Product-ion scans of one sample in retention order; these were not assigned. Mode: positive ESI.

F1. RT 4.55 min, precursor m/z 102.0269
56.9655:100
70.0132:12
79.0184:48
88.0236:24

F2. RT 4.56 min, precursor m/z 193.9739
56.9655:4
58.0658:25
107.0493:18
135.0440:100
170.9579:2

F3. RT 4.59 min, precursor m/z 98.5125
56.9655:100
70.0657:2

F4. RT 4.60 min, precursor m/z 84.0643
56.0502:100
57.0708:3
67.0551:3

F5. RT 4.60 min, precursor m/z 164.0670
56.9654:6
82.0141:19
100.0247:100
102.0916:2
117.9663:3
118.0352:27
120.1021:2
123.0402:18
129.0621:3
140.0299:6
140.9827:7
141.0245:34
141.0325:4
141.0507:3
164.0698:5

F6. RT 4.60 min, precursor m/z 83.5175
53.4556:57
56.0501:100
59.0220:51

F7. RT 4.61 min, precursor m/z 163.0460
56.9655:3
80.9455:11
84.9602:6
98.9559:3
105.0339:11
116.9663:13
122.0192:8
138.0339:9
139.9821:32
140.0298:100
163.0458:53

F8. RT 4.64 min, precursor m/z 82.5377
55.0550:100
56.9655:37
71.0295:36

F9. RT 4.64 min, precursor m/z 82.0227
56.9655:100
79.0186:4

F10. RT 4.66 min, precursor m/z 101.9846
56.9655:100
70.0132:16
79.0184:49
88.0236:24

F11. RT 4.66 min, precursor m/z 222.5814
54.0346:5
56.9655:14
84.9965:2
97.9917:2
103.0069:8
121.0172:4
125.9862:2
158.9697:6
163.0176:3
170.0123:3
171.9917:2
174.9848:4
176.9805:100
181.9857:8
184.0279:4
188.0229:8
194.9912:13
199.9965:71
202.0387:9

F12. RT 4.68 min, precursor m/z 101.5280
56.9655:100
70.0131:18
79.0183:52
88.0235:16

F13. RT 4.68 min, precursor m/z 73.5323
56.0502:100
56.0582:15
57.0342:43
71.7271:10

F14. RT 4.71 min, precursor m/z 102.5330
56.9655:100
70.0132:12
79.0184:40
88.0235:23

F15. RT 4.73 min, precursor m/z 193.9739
58.0658:27
107.0493:16
135.0440:100
170.9582:2

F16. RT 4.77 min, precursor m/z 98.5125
56.9655:100
70.0657:2

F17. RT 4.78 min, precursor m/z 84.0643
56.0502:100
67.0548:3
82.0657:3

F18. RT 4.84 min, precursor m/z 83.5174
51.4053:19
55.4922:16
56.0503:100
64.0654:14
71.5861:35
75.7034:14
78.7427:14

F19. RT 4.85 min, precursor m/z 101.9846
56.9655:100
70.0131:14
79.0184:44
88.0235:27

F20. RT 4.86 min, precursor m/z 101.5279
56.9655:100
70.0131:18
79.0183:53
88.0235:17

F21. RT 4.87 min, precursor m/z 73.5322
56.0502:100
57.0342:34
57.0707:7
64.6633:7

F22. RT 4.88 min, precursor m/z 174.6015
55.0550:6
56.9654:13
58.9611:19
72.9378:3
84.9601:100
92.9499:38
99.0035:13
99.9873:21
102.9704:17
110.9605:7
113.9639:25
117.9977:8
120.9809:3
122.0191:23
123.0227:10
125.9862:13
131.9743:6
133.0068:4
139.0829:6
141.9585:17
143.9966:7
148.0883:12
150.0141:9
151.0175:12
152.0872:4
154.0882:6
159.9690:10
163.0931:11

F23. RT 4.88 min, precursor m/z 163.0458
76.9286:2
80.9456:8
84.9601:5
105.0337:4
116.9665:14
122.0192:7
138.0341:8
139.9820:26
140.0297:100
163.0457:59

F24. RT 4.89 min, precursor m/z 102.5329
56.9655:100
70.0131:15
79.0184:46
88.0235:19

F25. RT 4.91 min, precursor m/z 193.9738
58.0658:25
107.0494:17
135.0439:100
170.9584:2
176.0703:2

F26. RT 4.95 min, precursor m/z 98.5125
56.9655:100
69.9903:2
70.0657:2

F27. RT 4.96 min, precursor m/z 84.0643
56.0502:100
67.0548:5

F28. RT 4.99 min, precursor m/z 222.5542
56.9655:7
97.9917:2
158.9694:6
174.9847:5
176.9804:100
181.9857:8
194.9911:13
199.9964:79

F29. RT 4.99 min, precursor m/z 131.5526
60.9871:2
69.0705:4
78.9975:5
80.9930:4
86.0968:53
97.0079:11
99.0036:52
104.0089:4
120.0235:2
122.0193:100

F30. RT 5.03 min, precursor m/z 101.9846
56.9655:100
70.0131:14
79.0184:54
88.0235:24

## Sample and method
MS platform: Q Exactive Plus
Preparation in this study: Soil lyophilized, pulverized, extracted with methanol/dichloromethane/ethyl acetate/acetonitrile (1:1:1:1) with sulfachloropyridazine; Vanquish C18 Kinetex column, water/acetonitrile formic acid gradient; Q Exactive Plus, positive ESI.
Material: backyard soil
State: OK
Extract: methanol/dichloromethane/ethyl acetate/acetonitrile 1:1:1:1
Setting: city: Binger
Method: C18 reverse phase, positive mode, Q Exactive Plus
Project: Universtiy of Oklahoma USA soils 2019
Tags: soil, citizen science
